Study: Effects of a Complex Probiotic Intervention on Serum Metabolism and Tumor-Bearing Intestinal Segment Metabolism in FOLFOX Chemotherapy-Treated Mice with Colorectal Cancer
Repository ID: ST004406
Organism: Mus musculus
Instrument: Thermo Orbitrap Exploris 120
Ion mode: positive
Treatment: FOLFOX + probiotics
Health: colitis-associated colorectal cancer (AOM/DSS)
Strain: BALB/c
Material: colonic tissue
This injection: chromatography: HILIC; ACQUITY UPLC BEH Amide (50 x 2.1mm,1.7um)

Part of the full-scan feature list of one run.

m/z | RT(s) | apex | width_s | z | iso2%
88.401 | 36 | 1.3e6 | 2 | - | -
92.958 | 36 | 1.2e6 | 2 | - | -
810.598 | 37 | 3.1e8 | 3 | 1 | 18
808.583 | 37 | 1.3e8 | 3 | 1 | -
750.541 | 37 | 3.0e7 | 3 | 1 | -
838.629 | 37 | 1.7e7 | 3 | 1 | 26
90.067 | 37 | 1.4e7 | 3 | - | -
830.567 | 37 | 1.0e7 | 3 | 1 | -
776.556 | 37 | 9.8e6 | 3 | 1 | -
90.179 | 37 | 7.2e6 | 2 | - | -
89.843 | 37 | 5.6e6 | 2 | - | -
778.573 | 37 | 4.3e6 | 3 | 1 | -
848.555 | 37 | 3.7e6 | 3 | 1 | 23
772.526 | 37 | 3.4e6 | 3 | 1 | -
89.955 | 37 | 2.9e6 | 2 | - | -
87.064 | 37 | 2.8e6 | 2 | - | -
846.538 | 37 | 1.9e6 | 3 | - | -
828.550 | 37 | 1.9e6 | 3 | 1 | -
842.662 | 37 | 1.7e6 | 3 | 1 | -
520.332 | 37 | 1.7e6 | 3 | - | -
83.394 | 37 | 1.3e6 | 3 | - | -
844.524 | 37 | 1.2e6 | 3 | - | -
782.567 | 37 | 2.9e8 | 3 | 1 | -
806.568 | 37 | 8.0e7 | 3 | 1 | -
332.330 | 37 | 4.7e7 | 3 | 1 | 3
724.526 | 37 | 3.5e7 | 3 | 1 | 16
768.588 | 37 | 2.9e7 | 3 | 1 | -
748.526 | 37 | 2.7e7 | 3 | 1 | -
752.557 | 37 | 1.4e7 | 4 | 1 | 17
804.551 | 37 | 8.8e6 | 3 | 1 | -
796.582 | 37 | 5.4e6 | 3 | 1 | -
89.731 | 37 | 1.9e6 | 3 | - | -
738.541 | 37 | 1.6e6 | 3 | 1 | -
80.503 | 37 | 1.6e6 | 3 | - | -
746.511 | 37 | 1.4e6 | 3 | 1 | -
85.399 | 37 | 1.3e6 | 3 | - | -
83.170 | 37 | 1.1e6 | 3 | - | -
304.299 | 38 | 1.3e8 | 3 | 1 | 3
780.551 | 38 | 1.4e7 | 4 | 1 | -
770.603 | 38 | 1.4e7 | 3 | 1 | -
742.573 | 38 | 7.8e6 | 3 | 1 | -
772.620 | 38 | 7.1e6 | 3 | 1 | 13
792.551 | 38 | 5.9e6 | 3 | 1 | -
820.524 | 38 | 3.8e6 | 4 | 1 | -
790.536 | 38 | 3.3e6 | 3 | 1 | -
824.554 | 38 | 2.9e6 | 3 | 1 | 27
800.613 | 38 | 1.9e6 | 3 | 1 | -
740.558 | 38 | 1.8e6 | 3 | 1 | -
722.511 | 38 | 1.3e6 | 3 | 1 | -
786.598 | 39 | 2.0e8 | 4 | 1 | 28
784.581 | 39 | 1.5e8 | 4 | 1 | -
744.589 | 39 | 1.8e7 | 5 | 1 | -
768.551 | 39 | 1.3e7 | 4 | 1 | 27
87.400 | 39 | 8.8e6 | 3 | - | -
766.536 | 39 | 6.0e6 | 4 | 1 | -
728.558 | 39 | 2.9e6 | 4 | 1 | -
87.288 | 39 | 2.8e6 | 3 | - | -
84.397 | 39 | 2.7e6 | 2 | - | -
822.536 | 39 | 2.2e6 | 3 | 1 | -
87.624 | 39 | 1.4e6 | 3 | - | -
760.582 | 39 | 3.3e8 | 5 | 1 | 12
746.604 | 39 | 3.6e7 | 5 | 1 | 11
84.510 | 39 | 1.4e7 | 4 | - | -
84.621 | 39 | 6.9e6 | 4 | 1 | -
764.521 | 39 | 6.7e6 | 4 | 1 | -
772.582 | 39 | 6.1e6 | 4 | 1 | -
798.539 | 39 | 4.6e6 | 5 | 1 | 18
774.598 | 39 | 3.8e6 | 5 | 1 | 15
754.536 | 39 | 3.7e6 | 7 | 1 | -
716.557 | 39 | 2.3e6 | 6 | 1 | -
82.957 | 39 | 1.6e6 | 3 | - | -
84.733 | 39 | 1.5e6 | 4 | 1 | 40
81.395 | 39 | 1.5e6 | 2 | - | -
758.567 | 40 | 2.4e8 | 5 | 1 | -
756.552 | 40 | 2.2e7 | 5 | 1 | -
284.331 | 40 | 5.9e6 | 3 | 1 | -
702.542 | 40 | 4.2e6 | 7 | 1 | -
796.524 | 40 | 3.0e6 | 5 | 1 | -
700.526 | 40 | 2.3e6 | 5 | 1 | -
718.573 | 40 | 1.4e7 | 5 | 1 | -
746.567 | 40 | 9.3e6 | 6 | 1 | 17
81.395 | 40 | 6.4e6 | 2 | - | -
740.521 | 40 | 4.7e6 | 6 | 1 | -
81.619 | 40 | 2.6e6 | 2 | - | -
81.507 | 40 | 2.2e6 | 2 | - | -
368.352 | 40 | 1.5e6 | 3 | - | -
732.552 | 41 | 1.4e8 | 5 | 1 | -
734.567 | 41 | 9.3e7 | 5 | 1 | 11
730.537 | 41 | 2.0e7 | 5 | 1 | -
744.552 | 41 | 1.0e7 | 6 | 1 | -
342.336 | 41 | 2.0e6 | 3 | 1 | -
770.508 | 41 | 1.8e6 | 7 | 1 | -
81.731 | 41 | 1.6e6 | 2 | - | -
742.536 | 42 | 5.1e6 | 5 | 1 | -
704.556 | 42 | 1.2e6 | 6 | 1 | -
720.551 | 42 | 5.7e6 | 5 | 1 | 11
690.542 | 42 | 1.2e6 | 6 | 1 | -
704.521 | 43 | 7.9e6 | 5 | 1 | -
716.522 | 43 | 6.8e6 | 6 | 1 | -
718.536 | 43 | 6.6e6 | 7 | 1 | -
692.557 | 43 | 3.2e6 | 5 | 1 | 10
706.537 | 44 | 3.1e7 | 5 | 1 | 10
690.506 | 45 | 1.7e6 | 5 | 1 | -
212.118 | 46 | 1.6e6 | 5 | 1 | -
678.506 | 46 | 1.8e6 | 5 | 1 | 9
74.096 | 47 | 1.5e7 | 8 | - | -
102.127 | 47 | 4.6e6 | 11 | - | -
281.095 | 48 | 1.6e6 | 5 | 1 | -
318.300 | 52 | 4.0e6 | 5 | 1 | 2
230.248 | 53 | 5.7e6 | 5 | 1 | -
485.287 | 53 | 2.8e6 | 6 | 1 | 4
467.276 | 53 | 1.6e6 | 6 | 1 | -
102.128 | 54 | 3.9e6 | 5 | - | -
218.113 | 54 | 1.8e6 | 3 | 1 | -
102.128 | 59 | 3.6e6 | 5 | - | -
165.051 | 64 | 1.9e6 | 27 | - | -
102.128 | 66 | 3.9e6 | 4 | - | -
136.062 | 66 | 2.6e6 | 3 | 1 | -
353.232 | 66 | 4.0e6 | 6 | 1 | 2
74.096 | 67 | 1.4e7 | 17 | - | -
83.060 | 67 | 1.9e6 | 14 | - | -
283.050 | 70 | 1.7e6 | 7 | - | -
338.050 | 70 | 3.8e6 | 7 | - | -
285.047 | 70 | 2.8e6 | 7 | - | -
336.053 | 70 | 1.9e6 | 7 | - | -
287.044 | 70 | 1.8e6 | 7 | - | -
713.066 | 71 | 2.4e7 | 6 | 1 | 78
711.069 | 71 | 2.0e7 | 7 | 1 | -
709.072 | 71 | 1.0e7 | 7 | 1 | -
340.047 | 71 | 2.9e6 | 7 | - | -
707.075 | 71 | 2.5e6 | 7 | 1 | -
177.043 | 71 | 2.3e6 | 6 | - | -
179.040 | 71 | 2.2e6 | 6 | - | -
342.044 | 71 | 1.3e6 | 6 | - | -
446.053 | 71 | 1.2e6 | 6 | - | -
552.059 | 71 | 1.2e6 | 5 | - | -
717.060 | 72 | 1.1e7 | 6 | 1 | 43
721.054 | 72 | 1.5e6 | 6 | 1 | 24
1194.089 | 72 | 1.2e6 | 5 | 1 | 85
137.045 | 73 | 3.1e7 | 3 | - | -
138.043 | 74 | 2.9e6 | 3 | 1 | -
239.106 | 74 | 2.1e6 | 5 | 1 | 5
114.066 | 75 | 2.9e7 | 5 | 1 | -
182.103 | 75 | 1.0e7 | 11 | 1 | -
250.104 | 75 | 6.5e6 | 4 | 1 | -
137.045 | 76 | 2.4e8 | 5 | 1 | -
175.001 | 76 | 1.3e7 | 7 | 1 | 8
159.027 | 76 | 1.3e7 | 7 | 1 | -
273.084 | 76 | 6.6e6 | 5 | 1 | -
295.066 | 76 | 2.3e6 | 5 | 1 | -
196.983 | 76 | 1.4e6 | 5 | 1 | 9
181.009 | 76 | 1.3e6 | 6 | 1 | -
279.170 | 76 | 1.3e6 | 7 | 1 | -
227.125 | 76 | 1.2e6 | 4 | 1 | -
268.104 | 77 | 3.5e7 | 5 | 1 | 2
74.096 | 78 | 1.3e7 | 5 | - | -
74.096 | 80 | 1.4e7 | 6 | - | -
118.032 | 80 | 1.4e6 | 43 | - | -
476.373 | 87 | 1.9e6 | 4 | 1 | -
456.405 | 87 | 1.8e6 | 4 | 1 | 5
140.002 | 87 | 1.9e6 | 12 | - | -
454.389 | 88 | 3.8e6 | 5 | 1 | -
448.342 | 90 | 5.7e6 | 4 | 1 | -
198.062 | 90 | 3.6e6 | 3 | 1 | -
140.002 | 91 | 2.2e6 | 3 | - | -
452.373 | 91 | 1.6e6 | 4 | 1 | -
428.373 | 91 | 2.0e7 | 4 | 1 | 4
166.072 | 91 | 1.2e6 | 5 | 1 | -
426.357 | 92 | 6.9e6 | 4 | 1 | -
74.096 | 93 | 1.6e7 | 4 | - | -
245.186 | 93 | 1.5e6 | 10 | 1 | -
424.342 | 95 | 2.0e6 | 3 | 1 | -
400.342 | 96 | 2.4e7 | 3 | 1 | 3
102.128 | 96 | 8.0e6 | 21 | - | -
83.060 | 96 | 2.3e6 | 28 | - | -
813.683 | 98 | 5.7e6 | 4 | 1 | 15
811.668 | 98 | 5.6e6 | 4 | 1 | -
140.002 | 98 | 3.2e6 | 9 | - | -
705.590 | 99 | 6.0e6 | 4 | 1 | 10
102.128 | 101 | 8.7e6 | 5 | - | -
372.311 | 101 | 1.9e6 | 3 | 1 | -
753.589 | 102 | 1.3e6 | 3 | 1 | 11
731.605 | 103 | 1.1e7 | 4 | 1 | 12
102.128 | 103 | 9.8e6 | 3 | - | -
729.590 | 103 | 5.5e6 | 4 | 1 | -
181.028 | 104 | 4.3e6 | 42 | 1 | -
717.590 | 104 | 2.4e6 | 3 | 1 | 12
703.573 | 104 | 3.4e8 | 3 | 1 | 11
725.556 | 104 | 2.4e7 | 3 | 1 | 10
701.559 | 104 | 2.3e7 | 3 | 1 | -
741.530 | 104 | 1.7e7 | 3 | 1 | 15
78.175 | 104 | 1.6e7 | 2 | - | -
714.559 | 104 | 2.4e6 | 3 | 2 | -
722.547 | 104 | 1.8e6 | 3 | 2 | -
723.542 | 104 | 1.7e6 | 3 | 1 | -
184.073 | 104 | 1.5e6 | 3 | - | -
826.507 | 104 | 1.5e6 | 3 | 1 | 16
726.057 | 104 | 1.4e6 | 3 | 1 | -
1065.847 | 104 | 1.2e6 | 3 | 2 | -
739.514 | 104 | 1.2e6 | 3 | 1 | -
689.559 | 105 | 5.5e6 | 3 | 1 | 9
155.174 | 105 | 3.2e6 | 3 | 1 | -
508.376 | 105 | 1.2e6 | 3 | 1 | -
675.543 | 106 | 4.4e6 | 3 | 1 | -
568.339 | 106 | 2.8e6 | 3 | 1 | -
146.117 | 106 | 1.9e6 | 4 | 1 | -
183.061 | 106 | 1.2e6 | 34 | 1 | 15
544.339 | 106 | 9.2e6 | 3 | 1 | -
506.360 | 106 | 3.6e6 | 3 | 1 | -
608.464 | 106 | 1.8e6 | 3 | 1 | -
140.002 | 107 | 3.8e6 | 24 | 1 | -
546.354 | 107 | 1.9e6 | 3 | 1 | -
492.345 | 107 | 1.5e6 | 3 | 1 | -
524.371 | 108 | 4.0e6 | 3 | 1 | -
606.449 | 108 | 2.7e6 | 3 | 1 | -
231.170 | 108 | 1.8e6 | 7 | 1 | -
480.344 | 108 | 1.8e7 | 3 | 1 | 4
74.096 | 108 | 1.8e7 | 20 | - | -
466.329 | 108 | 1.5e7 | 3 | 1 | 4
522.355 | 108 | 1.3e7 | 3 | 1 | -
102.128 | 108 | 9.6e6 | 8 | 1 | -
83.060 | 108 | 2.4e6 | 12 | - | -
488.312 | 108 | 1.9e6 | 3 | 1 | -
464.313 | 109 | 6.4e7 | 3 | 1 | -
520.339 | 109 | 1.4e7 | 3 | 1 | -
904.590 | 109 | 9.4e6 | 3 | 1 | 17
486.295 | 109 | 5.8e6 | 3 | 1 | -
502.269 | 109 | 3.5e6 | 3 | 1 | -
580.433 | 109 | 3.4e6 | 3 | 1 | -
902.573 | 109 | 2.4e6 | 3 | 1 | -
526.292 | 109 | 2.2e6 | 3 | 1 | -
909.545 | 109 | 2.0e6 | 3 | 1 | 17
627.534 | 109 | 1.4e6 | 3 | 1 | 14
925.518 | 109 | 1.4e6 | 3 | 1 | 23
578.417 | 110 | 6.9e6 | 3 | 1 | -
112.050 | 110 | 5.5e6 | 4 | 1 | -
502.292 | 110 | 3.2e6 | 3 | 1 | 30
249.126 | 110 | 2.1e6 | 4 | 1 | -
455.188 | 110 | 1.7e6 | 3 | 1 | -
228.098 | 110 | 1.6e6 | 4 | - | -
452.313 | 110 | 1.5e6 | 3 | 1 | -
576.402 | 110 | 1.3e6 | 3 | 1 | -
496.339 | 110 | 1.8e7 | 3 | 1 | 4
462.298 | 110 | 6.9e6 | 3 | 1 | -
533.325 | 110 | 5.1e6 | 3 | 1 | 6
876.557 | 110 | 2.2e6 | 3 | 1 | -
574.386 | 110 | 1.3e6 | 3 | 1 | -
438.297 | 111 | 5.9e7 | 3 | 1 | 4
460.279 | 111 | 6.1e6 | 3 | 1 | -
476.253 | 111 | 3.8e6 | 3 | 1 | -
552.400 | 111 | 3.7e6 | 3 | 1 | -
494.324 | 111 | 2.8e6 | 3 | 1 | -
480.308 | 111 | 1.9e6 | 3 | 1 | -
550.386 | 112 | 2.4e7 | 3 | 1 | -
88.112 | 112 | 5.5e6 | 23 | - | -
719.569 | 112 | 3.4e6 | 3 | 1 | -
538.386 | 112 | 2.6e6 | 3 | 1 | -
572.369 | 112 | 2.4e6 | 3 | 1 | -
588.343 | 112 | 1.3e6 | 3 | - | -
568.339 | 112 | 1.2e6 | 3 | 1 | -
548.371 | 112 | 1.3e7 | 3 | 1 | -
721.584 | 112 | 4.8e6 | 3 | 1 | -
536.371 | 112 | 3.0e6 | 3 | 1 | -
880.589 | 112 | 2.2e6 | 3 | 1 | -
812.542 | 112 | 2.0e6 | 4 | 1 | 22
878.573 | 112 | 1.7e6 | 3 | 1 | -
836.543 | 112 | 1.7e6 | 5 | 1 | 27
436.282 | 112 | 1.6e6 | 3 | - | -
570.354 | 112 | 1.2e6 | 3 | 1 | -
524.369 | 113 | 3.4e8 | 3 | 1 | 5
546.352 | 113 | 2.4e7 | 3 | 1 | -
562.326 | 113 | 1.8e7 | 3 | 1 | 10
470.383 | 113 | 2.5e6 | 3 | 1 | -
582.424 | 113 | 1.6e6 | 3 | 1 | -
522.354 | 114 | 1.4e8 | 3 | 1 | -
544.337 | 114 | 1.1e7 | 3 | 1 | -
560.311 | 114 | 8.6e6 | 3 | 1 | -
852.558 | 114 | 1.4e6 | 3 | 1 | -
854.573 | 114 | 1.2e6 | 3 | 1 | -
510.355 | 114 | 8.7e6 | 3 | 1 | -
520.339 | 115 | 2.0e7 | 3 | 1 | -
508.339 | 115 | 6.4e6 | 3 | 1 | -
444.368 | 115 | 6.0e6 | 3 | 1 | -
237.123 | 115 | 2.3e6 | 4 | 1 | -
496.338 | 116 | 5.0e8 | 3 | 1 | 5
292.074 | 116 | 3.0e7 | 6 | 1 | 4
537.168 | 116 | 2.9e7 | 3 | 1 | 5
518.321 | 116 | 2.3e7 | 3 | 1 | -
534.295 | 116 | 1.6e7 | 3 | 1 | 8
559.150 | 116 | 6.8e6 | 4 | 1 | 4
575.124 | 116 | 6.8e6 | 4 | 1 | 9
442.352 | 116 | 6.4e6 | 3 | 1 | -
510.390 | 116 | 4.3e6 | 3 | 1 | -
554.392 | 116 | 2.0e6 | 3 | 1 | -
506.324 | 116 | 1.7e6 | 3 | 1 | -
786.401 | 116 | 1.5e6 | 3 | - | -
332.096 | 116 | 1.3e6 | 4 | - | -
137.045 | 116 | 8.8e7 | 5 | 1 | -
269.087 | 116 | 6.1e7 | 5 | 1 | 1
482.323 | 116 | 4.9e7 | 3 | 1 | 5
307.043 | 116 | 4.8e7 | 7 | 1 | 6
494.323 | 116 | 3.9e7 | 3 | 1 | -
508.375 | 116 | 3.3e7 | 3 | 1 | -
291.069 | 116 | 2.9e7 | 7 | - | -
750.404 | 116 | 5.0e6 | 3 | 1 | -
504.306 | 116 | 3.5e6 | 3 | 1 | -
314.145 | 116 | 2.6e6 | 6 | 1 | -
516.305 | 116 | 1.8e6 | 3 | 1 | -
138.043 | 116 | 1.3e6 | 5 | - | -
327.141 | 116 | 1.2e6 | 6 | 1 | -
480.308 | 117 | 3.7e7 | 3 | 1 | -
502.290 | 117 | 3.1e6 | 3 | 1 | -
748.388 | 117 | 3.0e6 | 3 | 1 | -
440.336 | 117 | 1.7e6 | 3 | - | -
267.133 | 117 | 1.6e6 | 3 | 1 | -
416.337 | 118 | 8.1e6 | 3 | 1 | -
478.293 | 118 | 3.0e6 | 3 | 1 | -
506.360 | 118 | 1.5e6 | 3 | - | -
454.292 | 118 | 2.3e7 | 3 | 1 | 3
482.360 | 118 | 2.0e7 | 3 | 1 | 4
74.096 | 118 | 1.2e7 | 5 | - | -
468.308 | 118 | 7.3e6 | 3 | 1 | -
217.154 | 118 | 2.3e6 | 3 | 1 | -
414.321 | 118 | 1.5e6 | 3 | 1 | -
275.142 | 118 | 1.2e6 | 3 | - | -
466.329 | 119 | 6.8e6 | 3 | 1 | -
349.096 | 119 | 3.3e6 | 3 | 1 | -
83.060 | 119 | 2.5e6 | 6 | - | -
476.274 | 119 | 2.5e6 | 3 | 1 | -
104.107 | 119 | 2.4e6 | 27 | - | -
480.343 | 119 | 1.6e6 | 3 | 1 | -
492.248 | 119 | 1.4e6 | 3 | - | -
468.344 | 119 | 1.4e6 | 3 | 1 | -
452.277 | 120 | 3.4e6 | 3 | 1 | -
440.313 | 121 | 3.1e6 | 3 | 1 | -
388.306 | 122 | 1.3e6 | 3 | - | -
349.096 | 127 | 2.1e6 | 3 | 1 | -
136.062 | 130 | 1.3e6 | 13 | - | -
111.055 | 131 | 2.5e6 | 47 | - | -
203.139 | 131 | 1.7e6 | 3 | 1 | -
112.050 | 132 | 7.4e6 | 3 | 1 | -
487.178 | 132 | 6.6e6 | 2 | 1 | -
260.185 | 132 | 2.7e6 | 3 | 1 | -
244.092 | 133 | 1.2e7 | 4 | 1 | 1
223.107 | 133 | 6.1e6 | 4 | 1 | -
266.075 | 133 | 5.3e6 | 4 | 1 | -
282.048 | 133 | 3.3e6 | 4 | 1 | 7
253.118 | 133 | 2.2e6 | 3 | 1 | -
102.066 | 133 | 1.2e6 | 21 | - | -
176.082 | 141 | 2.1e6 | 4 | 1 | -
159.055 | 141 | 1.8e6 | 4 | 1 | -
112.050 | 142 | 2.0e6 | 10 | - | -
246.170 | 142 | 2.1e7 | 4 | 1 | 1
190.097 | 143 | 4.1e6 | 4 | 1 | -
173.071 | 143 | 2.6e6 | 4 | 1 | -
130.097 | 144 | 2.4e6 | 14 | 1 | -
304.212 | 144 | 1.7e6 | 3 | - | -
89.034 | 145 | 3.8e6 | 5 | 1 | -
136.062 | 145 | 2.6e6 | 15 | - | -
104.107 | 146 | 5.3e6 | 15 | - | -
166.086 | 149 | 3.0e7 | 4 | 1 | -
120.081 | 149 | 3.7e6 | 4 | 1 | -
158.129 | 149 | 1.4e6 | 21 | 1 | -
158.165 | 150 | 5.7e6 | 25 | 1 | -
284.099 | 150 | 2.8e6 | 4 | 1 | -
152.056 | 150 | 2.4e6 | 4 | 1 | -
306.081 | 150 | 2.1e6 | 5 | 1 | -
86.096 | 150 | 1.6e6 | 5 | - | -
140.002 | 150 | 4.8e6 | 20 | - | -
322.055 | 150 | 2.7e6 | 5 | 1 | 8
127.098 | 150 | 2.5e6 | 6 | - | -
132.102 | 151 | 7.9e7 | 2 | 1 | -
232.154 | 151 | 6.9e7 | 3 | 1 | 1
189.123 | 151 | 3.2e6 | 3 | 1 | -
89.107 | 151 | 1.2e6 | 25 | 1 | -
112.050 | 152 | 3.0e6 | 8 | - | -
89.115 | 152 | 2.4e6 | 3 | 1 | -
175.119 | 152 | 1.6e6 | 5 | 1 | -
136.062 | 152 | 3.9e6 | 8 | - | -
127.098 | 152 | 3.2e6 | 3 | 1 | 27
188.176 | 152 | 2.3e6 | 35 | 1 | -
142.134 | 152 | 2.2e6 | 4 | 1 | 7
72.081 | 152 | 1.9e6 | 17 | 1 | -
146.165 | 152 | 1.7e6 | 16 | - | -
220.118 | 153 | 4.4e6 | 3 | 1 | -
118.086 | 154 | 3.0e8 | 3 | 1 | -
119.089 | 154 | 1.6e7 | 3 | 1 | -
176.139 | 154 | 6.6e6 | 3 | 1 | -
280.129 | 154 | 1.8e6 | 3 | 1 | -
117.048 | 154 | 1.5e6 | 3 | - | -
247.176 | 154 | 1.2e6 | 3 | - | -
235.165 | 155 | 1.6e7 | 2 | - | -
257.147 | 155 | 1.0e7 | 3 | - | -
156.042 | 155 | 8.7e6 | 3 | - | -
140.002 | 155 | 4.8e6 | 5 | - | -
221.186 | 156 | 2.6e7 | 3 | 1 | 1
104.107 | 157 | 5.9e8 | 5 | 1 | -
270.202 | 157 | 2.7e6 | 3 | 1 | -
105.104 | 157 | 2.0e6 | 5 | - | -
207.207 | 157 | 1.8e6 | 3 | - | -
